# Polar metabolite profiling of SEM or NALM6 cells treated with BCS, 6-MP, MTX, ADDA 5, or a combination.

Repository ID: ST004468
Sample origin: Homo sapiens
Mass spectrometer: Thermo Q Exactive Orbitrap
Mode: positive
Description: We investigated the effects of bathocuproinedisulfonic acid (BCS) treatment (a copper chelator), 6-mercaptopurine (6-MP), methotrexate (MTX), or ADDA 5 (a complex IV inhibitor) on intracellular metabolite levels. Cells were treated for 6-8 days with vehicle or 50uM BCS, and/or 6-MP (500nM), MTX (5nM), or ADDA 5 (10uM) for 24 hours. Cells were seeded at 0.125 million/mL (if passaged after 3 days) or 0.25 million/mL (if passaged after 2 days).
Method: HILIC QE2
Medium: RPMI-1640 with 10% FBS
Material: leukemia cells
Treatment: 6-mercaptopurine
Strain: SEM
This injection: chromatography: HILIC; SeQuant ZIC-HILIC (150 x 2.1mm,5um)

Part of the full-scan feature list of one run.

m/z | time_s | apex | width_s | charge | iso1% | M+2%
198.087 | 428 | 8.8e4 | 7 | - | - | -
181.028 | 429 | 2.5e5 | 29 | - | - | -
393.150 | 429 | 2.0e5 | 15 | - | - | -
383.101 | 429 | 1.6e5 | 15 | - | - | -
444.379 | 429 | 1.4e5 | 76 | - | - | -
349.064 | 429 | 1.1e5 | 13 | - | - | -
293.086 | 429 | 9.3e4 | 7 | - | - | -
165.051 | 431 | 1.0e6 | 28 | - | - | -
295.053 | 431 | 9.7e5 | 12 | 1 | 11 | -
146.165 | 431 | 2.7e5 | 16 | - | - | -
205.191 | 431 | 1.8e5 | 18 | - | - | -
309.069 | 431 | 1.7e5 | 13 | - | - | -
167.049 | 431 | 1.7e5 | 22 | - | - | -
180.113 | 431 | 1.6e5 | 24 | - | - | -
363.139 | 431 | 1.5e5 | 12 | - | - | -
436.143 | 431 | 1.4e5 | 9 | - | - | -
140.002 | 431 | 1.3e5 | 28 | - | - | -
183.062 | 431 | 1.1e5 | 13 | - | - | -
156.102 | 431 | 1.1e5 | 12 | - | - | -
116.066 | 432 | 5.6e5 | 9 | - | - | -
345.129 | 432 | 2.9e5 | 41 | - | - | -
267.097 | 432 | 2.6e5 | 12 | - | - | -
205.118 | 432 | 2.2e5 | 10 | - | - | -
124.024 | 432 | 2.1e5 | 19 | - | - | -
168.069 | 432 | 1.3e5 | 10 | - | - | -
297.069 | 434 | 9.7e5 | 15 | - | - | -
242.113 | 434 | 6.8e5 | 12 | - | - | -
166.098 | 434 | 5.0e5 | 18 | - | - | -
319.113 | 434 | 3.8e5 | 15 | - | - | -
350.059 | 434 | 3.5e5 | 13 | - | - | -
311.108 | 434 | 3.4e5 | 9 | - | - | -
214.032 | 434 | 3.1e5 | 15 | - | - | -
521.097 | 434 | 3.1e5 | 12 | - | - | -
256.082 | 434 | 3.0e5 | 15 | - | - | -
424.080 | 434 | 2.8e5 | 10 | - | - | -
244.093 | 434 | 2.7e5 | 78 | - | - | -
228.098 | 434 | 2.6e5 | 25 | - | - | -
224.103 | 434 | 2.4e5 | 26 | - | - | -
327.118 | 434 | 2.1e5 | 32 | - | - | -
121.063 | 434 | 1.8e5 | 23 | - | - | -
441.161 | 434 | 1.6e5 | 12 | - | - | -
195.077 | 435 | 1.1e6 | 12 | - | - | -
259.092 | 435 | 8.4e5 | 26 | - | - | -
160.133 | 435 | 6.0e5 | 18 | - | - | -
297.108 | 435 | 4.3e5 | 12 | - | - | -
261.144 | 435 | 3.6e5 | 10 | - | - | -
476.037 | 435 | 3.0e5 | 12 | - | - | -
334.076 | 435 | 2.9e5 | 15 | - | - | -
278.075 | 435 | 2.8e5 | 15 | - | - | -
177.066 | 435 | 2.6e5 | 16 | - | - | -
447.136 | 435 | 2.5e5 | 7 | - | - | -
272.087 | 435 | 2.4e5 | 13 | - | - | -
303.118 | 435 | 2.2e5 | 13 | - | - | -
504.071 | 435 | 2.2e5 | 12 | - | - | -
388.134 | 435 | 2.1e5 | 23 | - | - | -
368.108 | 435 | 1.9e5 | 13 | - | - | -
248.113 | 435 | 1.8e5 | 10 | - | - | -
253.118 | 435 | 1.7e5 | 7 | - | - | -
298.103 | 435 | 1.5e5 | 12 | - | - | -
135.055 | 435 | 1.4e5 | 25 | - | - | -
149.071 | 437 | 8.6e5 | 15 | - | - | -
359.108 | 437 | 8.5e5 | 15 | - | - | -
227.066 | 437 | 7.7e5 | 13 | - | - | -
186.040 | 437 | 6.8e5 | 12 | - | - | -
286.103 | 437 | 6.7e5 | 12 | - | - | -
137.071 | 437 | 5.5e5 | 57 | - | - | -
386.119 | 437 | 5.0e5 | 12 | - | - | -
438.060 | 437 | 3.4e5 | 13 | - | - | -
379.047 | 437 | 3.2e5 | 13 | - | - | -
296.087 | 437 | 3.2e5 | 10 | - | - | -
328.113 | 437 | 3.0e5 | 13 | - | - | -
125.035 | 437 | 3.0e5 | 10 | - | - | -
590.100 | 437 | 2.7e5 | 20 | - | - | -
356.108 | 437 | 2.5e5 | 13 | - | - | -
427.097 | 437 | 2.3e5 | 12 | - | - | -
187.108 | 437 | 2.1e5 | 10 | - | - | -
535.113 | 437 | 2.1e5 | 9 | - | - | -
209.092 | 437 | 1.8e5 | 10 | - | - | -
453.161 | 437 | 1.8e5 | 9 | - | - | -
346.124 | 437 | 1.7e5 | 9 | - | - | -
172.024 | 437 | 1.5e5 | 9 | - | - | -
653.103 | 437 | 1.4e5 | 9 | - | - | -
339.129 | 437 | 1.2e5 | 25 | - | - | -
415.098 | 438 | 1.1e6 | 13 | 1 | 24 | -
199.071 | 438 | 9.4e5 | 12 | - | - | -
121.040 | 438 | 9.0e5 | 10 | - | - | -
415.080 | 438 | 8.9e5 | 13 | 1 | 20 | -
305.097 | 438 | 8.7e5 | 15 | - | - | -
243.097 | 438 | 8.4e5 | 15 | - | - | -
525.146 | 438 | 8.1e5 | 10 | 1 | 26 | -
361.124 | 438 | 8.0e5 | 13 | 1 | 17 | -
399.103 | 438 | 7.6e5 | 16 | 1 | 15 | -
371.054 | 438 | 7.3e5 | 10 | - | - | -
409.085 | 438 | 5.5e5 | 15 | - | - | -
328.077 | 438 | 5.4e5 | 12 | - | - | -
772.067 | 438 | 5.3e5 | 10 | 1 | 47 | -
341.097 | 438 | 5.1e5 | 13 | - | - | -
190.107 | 438 | 5.1e5 | 12 | - | - | -
308.097 | 438 | 5.0e5 | 13 | - | - | -
310.066 | 438 | 4.9e5 | 10 | - | - | -
417.113 | 438 | 4.7e5 | 15 | - | - | -
298.053 | 438 | 4.3e5 | 12 | - | - | -
313.066 | 438 | 4.2e5 | 12 | - | - | -
423.049 | 438 | 4.0e5 | 10 | - | - | -
154.050 | 438 | 3.8e5 | 176 | - | - | -
482.086 | 438 | 3.8e5 | 13 | - | - | -
340.113 | 438 | 3.5e5 | 15 | - | - | -
367.059 | 438 | 3.4e5 | 13 | - | - | -
176.092 | 438 | 3.3e5 | 18 | - | - | -
317.086 | 438 | 3.1e5 | 12 | - | - | -
367.005 | 438 | 3.1e5 | 10 | - | - | -
143.045 | 438 | 2.9e5 | 12 | - | - | -
369.092 | 438 | 2.7e5 | 16 | - | - | -
470.140 | 438 | 2.7e5 | 13 | - | - | -
559.998 | 438 | 2.6e5 | 10 | - | - | -
231.061 | 438 | 2.6e5 | 9 | - | - | -
227.102 | 438 | 2.5e5 | 13 | - | - | -
268.092 | 438 | 2.4e5 | 13 | - | - | -
255.061 | 438 | 2.3e5 | 13 | - | - | -
373.087 | 438 | 2.3e5 | 13 | - | - | -
395.129 | 438 | 2.3e5 | 12 | - | - | -
258.072 | 438 | 2.2e5 | 10 | - | - | -
258.108 | 438 | 2.2e5 | 15 | - | - | -
524.043 | 438 | 2.2e5 | 9 | - | - | -
121.076 | 438 | 2.0e5 | 12 | - | - | -
329.061 | 438 | 2.0e5 | 9 | - | - | -
311.087 | 438 | 2.0e5 | 53 | - | - | -
416.129 | 438 | 2.0e5 | 13 | - | - | -
150.055 | 438 | 2.0e5 | 12 | - | - | -
370.124 | 438 | 1.9e5 | 10 | - | - | -
314.086 | 438 | 1.8e5 | 10 | - | - | -
241.045 | 438 | 1.7e5 | 16 | - | - | -
540.092 | 438 | 1.7e5 | 10 | - | - | -
158.092 | 438 | 1.5e5 | 16 | - | - | -
365.043 | 438 | 1.5e5 | 6 | - | - | -
188.055 | 438 | 1.5e5 | 16 | - | - | -
572.117 | 438 | 1.4e5 | 12 | - | - | -
314.134 | 438 | 1.3e5 | 15 | - | - | -
255.097 | 438 | 1.3e5 | 20 | - | - | -
316.102 | 438 | 1.2e5 | 13 | - | - | -
121.081 | 440 | 1.1e6 | 16 | - | - | -
213.087 | 440 | 1.1e6 | 16 | - | - | -
272.076 | 440 | 8.1e5 | 22 | - | - | -
325.064 | 440 | 6.6e5 | 12 | - | - | -
385.087 | 440 | 6.0e5 | 13 | - | - | -
329.097 | 440 | 5.1e5 | 25 | - | - | -
137.035 | 440 | 5.1e5 | 9 | - | - | -
274.080 | 440 | 5.0e5 | 7 | - | - | -
117.068 | 440 | 5.0e5 | 18 | - | - | -
241.082 | 440 | 4.9e5 | 13 | - | - | -
201.051 | 440 | 4.9e5 | 12 | - | - | -
165.066 | 440 | 4.2e5 | 22 | - | - | -
391.134 | 440 | 4.1e5 | 12 | - | - | -
457.064 | 440 | 3.9e5 | 12 | - | - | -
357.092 | 440 | 3.8e5 | 13 | - | - | -
468.124 | 440 | 3.7e5 | 12 | - | - | -
181.061 | 440 | 3.3e5 | 13 | - | - | -
391.097 | 440 | 3.2e5 | 13 | - | - | -
233.065 | 440 | 3.2e5 | 12 | - | - | -
515.060 | 440 | 3.0e5 | 10 | - | - | -
401.082 | 440 | 2.8e5 | 9 | - | - | -
455.090 | 440 | 2.8e5 | 13 | - | - | -
421.145 | 440 | 2.8e5 | 6 | - | - | -
299.086 | 440 | 2.8e5 | 29 | - | - | -
353.118 | 440 | 2.7e5 | 6 | - | - | -
640.035 | 440 | 2.5e5 | 12 | - | - | -
374.119 | 440 | 2.5e5 | 12 | - | - | -
325.103 | 440 | 2.3e5 | 13 | - | - | -
527.096 | 440 | 2.3e5 | 9 | - | - | -
413.082 | 440 | 2.3e5 | 15 | - | - | -
345.092 | 440 | 2.1e5 | 10 | - | - | -
332.097 | 440 | 2.0e5 | 18 | - | - | -
210.040 | 440 | 1.9e5 | 23 | - | - | -
223.071 | 440 | 1.9e5 | 13 | - | - | -
179.082 | 440 | 1.9e5 | 20 | - | - | -
272.124 | 440 | 1.8e5 | 12 | - | - | -
245.113 | 440 | 1.7e5 | 15 | - | - | -
217.118 | 440 | 1.7e5 | 12 | - | - | -
301.066 | 440 | 1.7e5 | 18 | - | - | -
269.113 | 440 | 1.5e5 | 19 | - | - | -
353.097 | 440 | 1.5e5 | 28 | - | - | -
277.102 | 441 | 9.9e5 | 16 | - | - | -
155.045 | 441 | 9.0e5 | 13 | - | - | -
241.154 | 441 | 4.9e5 | 18 | - | - | -
425.140 | 441 | 4.8e5 | 12 | - | - | -
375.102 | 441 | 4.0e5 | 12 | - | - | -
328.064 | 441 | 3.1e5 | 15 | - | - | -
403.080 | 441 | 2.9e5 | 10 | - | - | -
512.097 | 441 | 2.8e5 | 12 | - | - | -
313.103 | 441 | 2.7e5 | 102 | - | - | -
151.050 | 441 | 2.6e5 | 13 | - | - | -
155.010 | 441 | 2.6e5 | 7 | - | - | -
166.050 | 441 | 2.3e5 | 51 | - | - | -
317.047 | 441 | 2.3e5 | 53 | - | - | -
171.040 | 441 | 2.1e5 | 10 | - | - | -
122.089 | 441 | 1.8e5 | 9 | - | - | -
354.102 | 441 | 1.8e5 | 7 | - | - | -
136.039 | 441 | 1.7e5 | 25 | - | - | -
396.085 | 441 | 1.5e5 | 28 | - | - | -
270.059 | 441 | 1.3e5 | 26 | - | - | -
